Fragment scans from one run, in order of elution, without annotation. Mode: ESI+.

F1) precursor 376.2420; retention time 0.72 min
125.0692,0.58 126.0550,0.39 191.1198,0.27 208.1434,0.27 209.1276,1.00 218.1286,0.53 219.1118,0.19 260.1479,0.14 275.1765,0.85 276.1787,0.09 292.2024,0.51 293.1895,0.18 302.1878,0.70 303.1952,0.09

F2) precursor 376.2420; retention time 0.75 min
125.0692,0.50 126.0527,0.33 191.1198,0.20 208.1434,0.23 209.1276,1.00 210.1348,0.07 218.1286,0.51 219.1179,0.17 275.1765,0.89 276.1753,0.07 292.2024,0.48 293.1895,0.19 302.1842,0.78 303.1881,0.09

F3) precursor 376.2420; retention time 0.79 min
124.0872,0.18 125.0715,0.66 126.0573,0.48 191.1169,0.23 208.1464,0.31 209.1276,1.00 218.1256,0.56 219.1209,0.25 274.2066,0.17 275.1697,0.90 276.1685,0.15 292.2024,0.70 293.1895,0.39 302.1842,0.80

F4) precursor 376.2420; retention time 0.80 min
125.0692,0.59 126.0550,0.48 132.1103,0.27 208.1464,0.28 209.1364,0.94 210.1348,0.34 218.1316,0.87 219.1179,0.31 260.1512,0.29 275.1765,1.00 292.1989,0.67 293.1755,0.25 302.1842,0.71 303.1988,0.25

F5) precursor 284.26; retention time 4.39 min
102.0955,1.00 103.0986,0.21 105.0691,0.08 114.0951,0.08 115.0544,0.07 116.1102,0.29 121.1036,0.09 128.0546,0.10 130.1212,0.08 136.0621,0.09 141.0692,0.07 144.1454,0.07 172.1677,0.22 186.1850,0.07

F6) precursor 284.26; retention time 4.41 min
100.0774,0.11 102.0872,1.00 104.0940,0.07 109.0960,0.08 113.0376,0.20 114.0951,0.07 116.1058,0.36 121.1126,0.11 130.1236,0.07 141.0789,0.07 158.1504,0.09 172.1382,0.09 198.1098,0.08 215.2343,0.08

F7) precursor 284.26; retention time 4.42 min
100.0713,0.08 102.0913,1.00 114.1323,0.10 116.1080,0.25 130.1212,0.08 139.8689,0.11 144.1356,0.09 145.1100,0.08 157.0818,0.08 159.1090,0.08 186.1878,0.11 196.0331,0.09 225.0269,0.08 257.2585,0.08

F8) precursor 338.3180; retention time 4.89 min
102.0913,0.16 116.1036,0.04 256.2618,1.00 257.2683,0.13

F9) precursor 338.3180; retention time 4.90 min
102.0893,0.23 109.1024,0.04 111.0839,0.05 116.1036,0.07 121.1013,0.07 158.1607,0.05 165.0689,0.06 243.1841,0.07 256.2650,1.00 257.2781,0.15

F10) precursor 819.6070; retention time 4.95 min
106.0676,0.15 119.0878,0.15 123.1249,0.15 135.1210,0.19 163.1450,0.16 211.2128,0.15 285.2318,0.16 517.2690,1.00 518.2700,0.32 521.4609,0.18 523.4719,0.25 524.4601,0.16 543.2895,0.63 573.4857,0.24

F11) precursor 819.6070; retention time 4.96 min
129.0544,0.28 194.1612,0.23 215.0962,0.20 243.2096,0.26 407.2580,0.21 441.3303,0.27 449.7519,0.44 482.2283,0.27 517.2690,1.00 543.2943,0.55 545.4329,0.23 547.4944,0.27 573.4709,0.20 819.6008,0.43

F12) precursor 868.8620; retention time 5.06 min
109.1003,0.11 117.0691,0.11 123.1204,0.10 131.0869,0.12 201.1627,0.10 239.2437,0.12 293.2350,0.11 313.2782,0.21 523.4766,1.00 524.4742,0.33 549.4926,0.20 577.5253,0.15 595.4772,0.17 623.5052,0.14

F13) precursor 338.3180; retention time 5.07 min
100.0713,0.47 105.0712,0.19 107.0858,1.00 109.0981,0.50 111.0796,0.78 114.0929,0.56 121.1013,0.60 125.1012,0.22 133.0975,0.12 135.1163,0.35 139.1101,0.18 149.1278,0.18 296.3370,0.20 324.1853,0.14

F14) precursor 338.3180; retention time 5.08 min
100.0754,0.53 105.0691,0.15 107.0836,1.00 108.0896,0.13 109.1003,0.46 111.0818,0.41 114.0907,0.16 121.0968,0.59 122.1077,0.20 123.1181,0.17 125.0943,0.24 135.1163,0.28 149.1353,0.17 296.3370,0.16

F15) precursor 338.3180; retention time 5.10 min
100.0754,0.79 105.0712,0.28 107.0815,1.00 108.0853,0.18 109.1003,0.57 111.0774,0.47 114.0885,0.27 121.1013,0.57 122.1054,0.21 123.1159,0.13 125.0966,0.28 135.1163,0.39 139.1101,0.15 149.1328,0.17

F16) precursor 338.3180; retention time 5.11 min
100.0733,0.69 105.0712,0.28 107.0815,1.00 108.0896,0.17 109.1045,0.66 111.0774,0.60 114.0907,0.46 119.0834,0.11 121.1036,0.63 123.1204,0.15 125.0966,0.32 135.1115,0.42 149.1403,0.25 153.1245,0.19

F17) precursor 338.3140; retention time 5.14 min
100.0733,0.72 105.0691,0.29 107.0815,1.00 108.0853,0.27 109.1067,0.78 111.0774,0.54 114.0907,0.63 121.0923,0.48 128.1426,0.22 135.1139,0.67 137.1382,0.34 149.1328,0.22 150.1440,0.23 245.0958,0.21

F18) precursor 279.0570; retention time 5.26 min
128.0638,0.05 129.0684,0.05 154.0755,0.04 171.0366,0.10 173.0521,0.17 183.0352,0.04 201.0466,1.00 202.0487,0.06

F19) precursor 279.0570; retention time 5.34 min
128.0592,0.06 129.0707,0.04 171.0366,0.11 173.0494,0.17 183.0352,0.06 201.0466,1.00 202.0487,0.07

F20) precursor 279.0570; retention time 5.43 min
128.0638,0.05 129.0684,0.04 154.0780,0.04 171.0340,0.10 173.0494,0.18 183.0352,0.05 201.0466,1.00 202.0516,0.07

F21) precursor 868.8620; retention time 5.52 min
109.1024,0.11 119.0856,0.14 131.0893,0.15 161.1363,0.13 201.1598,0.11 211.2039,0.11 239.2310,0.12 313.2782,0.12 523.4719,1.00 524.4695,0.34 549.4830,0.12 577.5204,0.20 595.4822,0.17 623.5154,0.12

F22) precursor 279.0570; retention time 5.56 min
128.0615,0.07 129.0661,0.05 171.0340,0.10 173.0494,0.13 183.0352,0.06 201.0466,1.00 202.0516,0.08

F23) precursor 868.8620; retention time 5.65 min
121.1036,0.10 131.0846,0.08 157.1049,0.08 201.1656,0.08 239.2373,0.13 293.2280,0.10 313.2746,0.14 523.4766,1.00 524.4836,0.23 549.4926,0.15 577.5106,0.14 595.4722,0.21 596.4713,0.10 623.4899,0.12

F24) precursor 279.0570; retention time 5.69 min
128.0615,0.05 154.0780,0.04 171.0393,0.11 173.0494,0.19 183.0380,0.06 201.0466,1.00 202.0516,0.07

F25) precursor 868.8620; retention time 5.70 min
109.1003,0.13 131.0822,0.18 145.1026,0.09 161.1337,0.09 211.2128,0.09 285.2457,0.10 313.2710,0.16 523.4719,1.00 524.4883,0.21 549.4830,0.13 577.5204,0.16 595.4772,0.22 596.4713,0.09 623.4899,0.14

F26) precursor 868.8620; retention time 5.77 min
109.1003,0.16 121.1036,0.09 131.0869,0.13 171.1142,0.09 239.2341,0.09 313.2710,0.10 319.2273,0.09 523.4673,1.00 524.4695,0.14 549.4926,0.10 577.5154,0.13 595.4772,0.20 596.4713,0.08 623.5052,0.17

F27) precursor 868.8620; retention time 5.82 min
105.0712,0.07 109.1003,0.12 123.1159,0.08 131.0916,0.09 211.2039,0.10 239.2373,0.08 311.2426,0.07 313.2710,0.10 523.4766,1.00 524.4695,0.25 549.4879,0.12 577.5154,0.10 595.4772,0.16 623.4949,0.14

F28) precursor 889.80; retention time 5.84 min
133.0999,0.30 175.9550,0.48 226.9493,0.85 243.9408,0.61 245.9486,0.53 259.9268,0.33 356.0468,0.48 511.6721,0.35 537.2211,1.00 610.2722,0.39 653.3434,0.33 719.4794,0.44 751.4443,0.54 843.6861,0.34

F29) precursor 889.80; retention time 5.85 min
107.9663,0.29 164.9191,0.34 191.9381,0.29 195.1204,0.37 243.9440,1.00 259.1094,0.31 259.9202,0.45 537.2354,0.39 591.5045,0.39 612.3766,0.46 617.5165,0.52 634.4865,0.37 803.5540,0.52 850.4032,0.31

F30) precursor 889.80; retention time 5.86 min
123.9345,0.47 226.9431,0.92 243.9440,0.62 311.9289,0.42 384.1343,0.42 410.2613,0.68 537.2259,0.65 549.2336,0.47 591.4996,1.00 609.2667,0.70 613.2327,0.55 700.5938,0.58 753.7794,0.59 824.4346,0.55

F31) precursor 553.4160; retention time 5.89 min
158.9620,0.05 172.1194,0.04 203.9874,0.05 207.1380,0.04 263.2195,0.06 296.3229,0.06 298.3481,0.04 299.3490,0.09 313.1805,1.00 314.1770,0.13 315.1788,0.05 485.3515,0.05 550.6059,0.04 551.6242,0.13

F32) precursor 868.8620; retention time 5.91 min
109.1003,0.09 119.0834,0.07 131.0869,0.07 159.1168,0.09 211.2039,0.12 239.2405,0.08 313.2782,0.14 523.4719,1.00 524.4695,0.20 549.4879,0.10 577.5154,0.11 595.4872,0.14 623.5001,0.14 624.4967,0.07

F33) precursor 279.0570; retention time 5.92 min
128.0638,0.06 129.0684,0.06 171.0393,0.10 173.0521,0.20 183.0436,0.05 201.0466,1.00 202.0458,0.05

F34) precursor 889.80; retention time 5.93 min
123.9413,0.63 226.9523,0.92 243.9440,0.93 279.2269,0.38 313.2927,0.41 339.2130,0.44 340.0275,0.40 433.9340,0.44 464.8864,0.47 515.2374,0.47 537.2354,1.00 591.4996,0.60 615.4235,0.49 753.4817,0.42

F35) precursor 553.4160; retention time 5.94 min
107.9705,0.15 119.0945,0.16 263.2029,0.15 297.3346,0.14 298.3374,0.24 299.3490,0.29 300.3588,0.27 311.2932,0.20 313.1841,1.00 327.0911,0.15 385.1897,0.13 506.4693,0.17 515.2699,0.15 551.6434,0.59

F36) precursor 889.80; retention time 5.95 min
226.9523,1.00 233.1809,0.75 243.9408,0.77 259.9202,0.48 339.1980,0.70 362.9171,0.50 428.1737,0.63 537.2211,0.82 577.5302,0.50 592.5002,0.68 612.6349,0.55 615.3981,0.87 635.3939,0.58 726.7034,0.58

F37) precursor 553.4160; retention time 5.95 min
107.9684,0.23 215.0332,0.23 217.1205,0.28 263.2095,0.25 296.3264,0.31 297.3311,0.31 298.3410,0.51 299.3561,0.40 300.3623,0.23 313.1805,1.00 469.2863,0.23 485.3470,0.33 486.3843,0.25 551.6386,0.96

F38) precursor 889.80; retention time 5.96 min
171.1089,0.42 205.1111,0.42 226.9554,0.49 243.9408,1.00 339.1867,0.82 340.1671,0.43 427.4077,0.41 537.2401,0.53 549.2864,0.45 610.2722,0.42 612.3969,0.45 615.4184,0.51 714.3844,0.42 821.6933,0.47

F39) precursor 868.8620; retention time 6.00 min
109.0981,0.09 119.0878,0.09 123.1136,0.09 131.0846,0.10 171.1196,0.08 211.2069,0.14 239.2373,0.08 313.2782,0.09 523.4719,1.00 524.4742,0.22 549.4926,0.10 577.5253,0.12 595.4722,0.19 623.5001,0.15

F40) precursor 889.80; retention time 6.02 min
107.9663,0.38 139.9148,0.45 226.9462,0.53 243.9440,1.00 311.9433,0.40 339.2960,0.58 430.3059,0.77 537.2117,0.58 577.5204,0.42 613.3593,0.47 615.5351,0.73 616.3882,0.41 634.9865,0.42 635.4919,0.41

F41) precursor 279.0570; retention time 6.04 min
128.0615,0.07 129.0684,0.06 171.0366,0.12 173.0494,0.21 183.0352,0.05 201.0466,1.00 202.0487,0.04

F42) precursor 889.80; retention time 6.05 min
158.9620,0.55 226.9462,0.47 243.9440,0.45 259.9103,0.74 279.2440,0.43 339.1791,0.62 487.0976,0.40 528.4083,0.39 537.2164,0.65 591.4846,0.58 609.2717,0.49 613.4100,0.40 615.3930,1.00 635.5331,0.40

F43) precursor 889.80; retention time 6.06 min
158.9620,0.66 226.9523,0.77 242.9448,0.60 243.9472,1.00 330.2254,0.64 381.1326,0.62 537.2164,0.92 549.2720,0.77 551.5377,0.92 591.5045,0.64 592.5101,0.81 610.2974,0.68 613.4302,0.66 615.4285,0.89

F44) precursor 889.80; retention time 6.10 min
226.9523,1.00 243.9472,0.87 260.9339,0.36 311.9217,0.36 396.9069,0.38 399.1561,0.43 537.2354,0.91 549.3439,0.51 550.2507,0.40 591.4846,0.57 609.2617,0.40 610.3075,0.40 613.2276,0.64 756.6977,0.66

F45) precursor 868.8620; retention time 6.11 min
109.0981,0.08 131.0846,0.08 161.1337,0.08 211.2099,0.09 239.2437,0.11 313.2746,0.12 523.4766,1.00 524.4742,0.30 549.4734,0.10 577.5154,0.11 595.4772,0.18 596.4813,0.08 613.4911,0.07 623.5205,0.13

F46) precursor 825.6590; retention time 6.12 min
239.2341,0.07 313.2710,0.13 314.2894,0.06 385.2741,0.06 485.3651,0.05 488.1322,0.05 497.3110,1.00 498.3153,0.18 523.4954,0.05 546.4560,0.09 569.3137,0.52 570.3003,0.15 711.3743,0.05 712.3788,0.07

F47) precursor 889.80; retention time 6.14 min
174.9332,0.46 226.9493,0.97 227.9552,0.52 242.9289,0.42 243.9344,1.00 247.9743,0.51 259.9202,0.42 482.8710,0.40 505.3556,0.43 537.2259,0.89 551.2543,0.62 613.2529,0.58 634.3834,0.49 759.6329,0.46

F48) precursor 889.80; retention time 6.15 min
226.9523,0.85 243.9408,0.97 259.9070,0.46 260.9240,0.54 342.1701,0.47 387.1559,0.47 533.3016,0.44 537.2259,1.00 571.4589,0.43 577.5400,0.66 588.1156,0.54 610.2772,0.46 613.2681,0.43 821.6053,0.63

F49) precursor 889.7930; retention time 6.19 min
105.0754,0.56 196.1105,0.60 226.9462,0.97 243.9472,0.85 259.9169,0.58 325.2619,0.48 339.2055,0.56 537.2354,1.00 591.5195,0.74 592.5101,0.47 613.2123,0.63 615.3981,0.89 617.3741,0.44 822.6320,0.42

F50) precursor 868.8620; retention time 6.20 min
105.0670,0.08 109.1003,0.08 123.1159,0.08 131.0822,0.08 145.0976,0.07 211.2069,0.08 239.2405,0.08 313.2710,0.11 523.4719,1.00 524.4789,0.19 577.5253,0.13 595.4722,0.17 596.4862,0.07 623.5052,0.10

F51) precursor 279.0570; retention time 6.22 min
123.0024,0.04 128.0615,0.06 129.0707,0.06 154.0755,0.05 171.0340,0.10 173.0494,0.20 183.0380,0.07 201.0466,1.00 202.0487,0.08

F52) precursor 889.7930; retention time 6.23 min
107.9663,0.45 183.1238,0.37 226.9400,0.45 227.9614,0.44 243.9408,1.00 259.9169,0.63 283.2690,0.43 340.2049,0.40 589.4015,0.52 609.2667,0.44 615.3981,0.71 703.5322,0.47 823.7180,0.40 825.6570,0.45

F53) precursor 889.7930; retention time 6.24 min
123.9505,0.46 158.9568,0.40 226.9493,0.82 243.9472,0.48 279.2269,0.40 339.1980,1.00 339.9709,0.44 396.9069,0.48 412.8888,0.59 537.2449,0.59 575.5160,0.52 591.4896,0.69 615.3981,0.59 821.6171,0.51

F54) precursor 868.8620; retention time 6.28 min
109.0981,0.10 123.1181,0.06 131.0846,0.08 211.2069,0.10 239.2341,0.08 285.2491,0.06 293.2280,0.08 313.2855,0.09 523.4719,1.00 524.4742,0.22 549.4926,0.07 577.5253,0.11 595.4722,0.16 623.5103,0.11

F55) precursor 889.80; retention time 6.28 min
123.9413,0.35 226.9554,0.86 243.9472,0.64 279.2303,0.45 437.2050,0.35 449.7693,0.50 469.2153,0.40 537.2401,0.87 537.3539,0.46 591.4946,0.36 615.4082,1.00 635.5074,0.37 678.0219,0.51 821.6171,0.37

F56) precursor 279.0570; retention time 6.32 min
128.0592,0.06 154.0780,0.04 171.0340,0.10 173.0494,0.16 183.0352,0.06 201.0466,1.00 202.0487,0.05

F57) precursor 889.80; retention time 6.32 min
107.9684,0.35 226.9493,0.32 242.9289,0.45 243.9440,0.68 259.9202,0.45 279.2372,0.30 311.9289,0.31 447.9140,0.51 537.2211,0.54 577.5106,0.34 591.4846,0.59 615.3879,1.00 821.6229,0.49 822.6555,0.38

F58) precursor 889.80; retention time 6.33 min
123.1227,0.29 226.9647,0.40 243.9281,0.50 266.8736,0.32 339.1904,0.29 460.8893,0.25 464.9084,0.25 537.2069,0.49 577.5352,0.25 613.3542,0.27 615.3981,1.00 635.4609,0.26 821.6346,0.79 822.6496,0.24

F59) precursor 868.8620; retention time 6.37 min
109.1024,0.08 117.0691,0.08 119.0834,0.07 131.0846,0.11 145.1001,0.07 211.2069,0.10 239.2310,0.08 293.2245,0.08 313.2782,0.12 523.4719,1.00 524.4789,0.20 577.5253,0.12 595.4772,0.19 623.4949,0.16

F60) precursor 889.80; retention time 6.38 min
123.9413,0.39 226.9523,0.88 243.9408,0.70 259.9136,1.00 279.2372,0.37 341.2208,0.37 395.8803,0.35 431.0618,0.36 447.9659,0.36 537.2164,0.36 591.4946,0.35 610.2873,0.40 821.5995,0.40 822.6496,0.34

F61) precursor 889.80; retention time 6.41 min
158.9671,0.41 226.9493,0.61 242.9225,0.42 243.9281,0.48 293.2000,0.37 327.9650,0.38 396.9069,0.37 463.8766,0.37 537.2401,0.61 592.4952,0.39 610.2722,0.38 753.5603,0.49 821.6053,0.73 822.6379,1.00

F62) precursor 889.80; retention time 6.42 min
107.9663,0.38 132.9842,0.42 226.9554,1.00 240.2448,0.38 243.9440,0.76 252.2521,0.42 279.2337,0.90 311.9470,0.38 339.1904,0.41 465.3320,0.48 481.8779,0.41 537.2259,0.75 591.5344,0.75 821.5819,0.79

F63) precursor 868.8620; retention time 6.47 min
109.1003,0.10 119.0856,0.08 123.1136,0.06 133.1022,0.06 199.1537,0.07 211.2009,0.07 239.2437,0.07 313.2746,0.13 523.4719,1.00 524.4836,0.20 577.5154,0.10 595.4822,0.20 623.5052,0.14 624.5070,0.07

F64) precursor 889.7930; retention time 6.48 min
107.9641,0.36 151.1485,0.33 183.1405,0.48 226.9523,0.58 243.9440,0.92 339.2960,0.29 446.8364,0.29 537.2259,1.00 545.4377,0.31 551.2495,0.43 589.5107,0.45 591.4697,0.54 821.5878,0.50 822.6379,0.30

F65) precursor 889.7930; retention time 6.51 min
161.1311,0.66 226.9523,0.99 242.9289,0.50 243.9472,1.00 341.2095,0.78 447.9140,0.53 464.8996,0.62 537.2259,0.91 591.5045,0.51 609.4788,0.47 610.2924,0.59 611.3138,0.59 821.6171,0.56 823.6652,0.54

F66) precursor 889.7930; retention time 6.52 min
158.9723,0.37 226.9493,0.82 243.9440,0.81 259.9236,0.45 537.2449,0.60 545.4760,0.37 551.2639,0.58 560.3953,0.38 590.5246,0.36 591.4846,1.00 610.2722,0.55 626.4003,0.36 796.7881,0.38 823.6769,0.37

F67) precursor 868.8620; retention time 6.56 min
109.0981,0.08 119.0878,0.07 123.1159,0.07 131.0869,0.07 161.1337,0.08 211.2009,0.10 239.2437,0.08 311.2354,0.07 313.2710,0.12 523.4673,1.00 524.4695,0.22 577.5204,0.10 595.4772,0.16 623.5052,0.17

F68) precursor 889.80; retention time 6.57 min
226.9554,1.00 243.9344,0.87 282.0204,0.51 354.0575,0.49 396.9028,0.49 433.3247,0.46 537.2259,0.94 550.2459,0.59 577.5253,0.52 591.4896,0.94 610.2873,0.60 611.2986,0.65 722.9356,0.46 747.6519,0.63

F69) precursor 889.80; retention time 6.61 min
226.9493,0.96 243.9472,0.73 279.2235,0.36 356.0044,0.35 396.9028,0.45 537.2401,1.00 577.5154,0.46 591.5195,0.46 592.4753,0.40 610.2924,0.52 617.5063,0.38 678.4321,0.36 801.7397,0.33 821.6229,0.35

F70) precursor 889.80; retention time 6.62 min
161.1233,0.39 214.1520,0.43 226.9585,0.69 242.9257,0.46 243.9504,0.81 259.9070,0.41 275.8795,0.34 432.9670,0.36 537.2354,1.00 551.2639,0.37 577.5253,0.84 591.5095,0.41 610.2772,0.43 613.2428,0.51

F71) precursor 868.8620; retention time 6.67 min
109.1045,0.08 119.0856,0.06 131.0893,0.06 133.1046,0.05 211.2039,0.08 239.2373,0.07 285.2457,0.05 313.2782,0.08 523.4719,1.00 524.4695,0.23 577.5204,0.08 595.4722,0.16 623.4899,0.11 624.5018,0.05

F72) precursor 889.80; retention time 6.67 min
139.9269,0.44 149.1303,0.56 165.1267,0.52 175.9604,0.45 226.9462,0.85 243.9376,1.00 259.9268,0.65 442.9437,0.51 481.8869,0.44 537.2354,0.68 592.5002,0.48 613.2327,0.45 683.8629,0.45 756.5063,0.45

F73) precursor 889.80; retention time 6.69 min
153.1347,0.41 226.9493,0.62 243.9568,0.38 395.8885,0.48 464.8775,0.41 482.1609,0.40 525.3368,0.68 537.2259,1.00 551.2879,0.39 552.3020,0.36 591.5045,0.41 610.2873,0.45 613.2428,0.39 847.4701,0.37

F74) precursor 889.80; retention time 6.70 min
109.0960,0.35 158.9671,0.39 187.1131,0.37 226.9585,1.00 243.9376,0.76 430.9258,0.47 445.1253,0.68 464.8908,0.61 515.9017,0.39 537.2259,0.97 592.5151,0.39 610.2873,0.37 626.5385,0.40 802.3655,0.37

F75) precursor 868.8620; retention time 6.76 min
109.1003,0.08 119.0834,0.08 131.0893,0.07 133.0999,0.06 211.2069,0.09 213.1650,0.06 239.2405,0.09 293.2210,0.06 313.2746,0.10 523.4766,1.00 524.4742,0.20 577.5106,0.07 595.4672,0.20 623.5052,0.14

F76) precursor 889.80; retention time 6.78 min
163.1476,0.41 226.9493,0.68 243.9376,0.47 263.9536,0.36 279.2474,0.57 297.2570,0.46 311.9253,0.51 464.8952,0.41 519.2253,0.35 537.2117,0.74 578.5288,0.36 591.5095,1.00 597.4211,0.36 617.5012,0.44

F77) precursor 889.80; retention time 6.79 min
191.9324,0.49 239.2373,0.51 243.9440,0.56 251.0933,0.44 252.2424,0.38 265.2516,0.36 279.2303,0.37 313.2674,0.56 367.2174,0.38 381.1725,0.41 537.2117,1.00 591.5045,0.99 592.5101,0.41 689.5195,0.55

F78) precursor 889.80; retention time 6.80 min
123.9459,0.58 129.0893,0.54 183.1349,0.54 226.9678,0.74 243.9472,0.60 279.2337,0.91 294.9403,0.74 328.9179,0.74 368.2336,0.71 379.9113,0.62 537.2211,0.94 577.5450,1.00 591.4896,0.52 617.5165,0.55

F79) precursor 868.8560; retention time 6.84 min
109.1045,0.10 119.0856,0.08 131.0846,0.06 145.1026,0.06 171.1196,0.06 211.2069,0.07 239.2437,0.06 313.2782,0.08 523.4719,1.00 524.4742,0.23 577.5302,0.07 595.4722,0.18 596.4862,0.08 623.5103,0.15

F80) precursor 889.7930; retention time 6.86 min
109.1003,0.39 119.0923,0.33 183.1322,0.32 225.1712,0.36 226.9554,0.79 243.9440,0.71 313.1877,0.58 379.1180,0.36 379.9272,0.33 537.2307,1.00 577.5204,0.47 591.4896,0.39 592.5101,0.43 617.5215,0.33

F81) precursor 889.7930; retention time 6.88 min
226.9462,0.48 235.1440,0.32 243.9472,0.41 251.2490,0.31 311.9325,0.31 362.9288,0.56 379.9312,0.39 491.3561,0.31 515.3582,0.33 537.2211,1.00 577.4171,0.33 577.5204,0.39 591.4946,0.58 617.5012,0.39

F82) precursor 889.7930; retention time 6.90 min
107.9663,0.64 183.1322,0.51 226.9554,0.79 243.9504,0.79 259.9236,0.66 278.2636,0.53 293.8766,0.55 326.9690,0.58 537.2354,1.00 577.5302,0.74 591.5095,0.94 592.5101,0.55 613.2377,0.53 617.5317,1.00

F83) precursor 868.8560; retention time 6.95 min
105.0712,0.07 109.1003,0.09 123.1159,0.06 131.0893,0.07 173.1356,0.06 211.2039,0.07 239.2278,0.07 311.2390,0.06 313.2746,0.09 523.4766,1.00 524.4836,0.21 577.5204,0.09 595.4772,0.18 623.5103,0.14

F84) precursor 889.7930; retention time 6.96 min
226.9554,0.89 243.9440,1.00 311.9397,0.72 327.2613,0.62 328.9142,0.48 457.3206,0.43 464.9084,0.42 469.9469,0.58 537.2401,0.86 574.5004,0.48 577.5056,0.72 578.5140,0.42 591.4996,0.52 759.5314,0.58

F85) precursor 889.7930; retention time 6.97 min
133.1070,0.63 162.1352,0.99 183.1322,0.63 221.0879,0.65 226.9523,0.66 242.9257,0.44 243.9376,0.69 247.9615,0.62 279.2269,1.00 537.2164,0.79 577.5106,0.63 578.5386,0.44 591.5244,0.48 719.4025,0.48

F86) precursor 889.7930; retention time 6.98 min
107.9748,0.50 123.9413,0.45 158.9671,0.52 183.1377,0.42 205.1316,0.42 226.9616,0.91 243.9472,0.88 261.9131,0.52 537.2069,0.78 551.0093,0.48 562.3684,0.52 613.2529,0.48 617.5368,0.52 753.5603,1.00

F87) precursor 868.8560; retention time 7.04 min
109.0981,0.07 119.0834,0.05 131.0869,0.07 211.2039,0.06 239.2373,0.05 285.2491,0.05 293.2245,0.06 313.2710,0.06 523.4719,1.00 524.4836,0.19 577.5056,0.07 595.4672,0.16 596.4713,0.06 623.5052,0.11

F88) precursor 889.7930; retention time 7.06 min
158.9645,0.53 226.9493,0.85 243.9504,0.85 279.2372,0.45 339.2884,0.48 379.9113,0.44 396.9028,0.39 475.2534,0.41 537.2307,1.00 577.5253,0.48 591.5195,0.84 613.2327,0.36 707.3145,0.44 733.5368,0.41

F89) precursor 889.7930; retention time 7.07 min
159.1219,0.24 226.9616,0.54 243.9376,0.34 279.2303,0.25 310.0670,0.31 315.1969,0.24 327.2650,0.24 396.1165,0.25 537.2259,1.00 591.2657,0.25 591.4846,0.54 617.5063,0.30 618.5236,0.27 619.3635,0.34

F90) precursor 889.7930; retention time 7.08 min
158.9671,0.30 215.1532,0.33 226.9493,1.00 243.9536,0.32 259.9202,0.41 276.9170,0.30 396.8906,0.34 400.2934,0.35 447.9096,0.43 464.9040,0.33 537.2307,0.71 577.5154,0.46 610.2772,0.44 717.6255,0.43

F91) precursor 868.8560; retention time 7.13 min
109.1003,0.09 123.1136,0.05 131.0846,0.05 161.1337,0.05 211.2009,0.10 239.2437,0.05 313.2710,0.08 523.4719,1.00 524.4695,0.20 577.5204,0.08 595.4772,0.13 596.4862,0.06 623.5001,0.12 624.5018,0.06

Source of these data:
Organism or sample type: Gambierdiscus balechii
Sample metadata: method: DDA UPLC-HRMS/MS; strain: Gtox112513; material: dinoflagellate cell extract
Project: Global mass spectrometric analysis reveals chemical diversity of secondary metabolites and 44-methylgambierone production in Philippine Gambierdiscus strains
Tags: maitotoxin, marine toxins, ciguatoxin, ciguatera poisoning, dinoflagellates, secondary metabolites
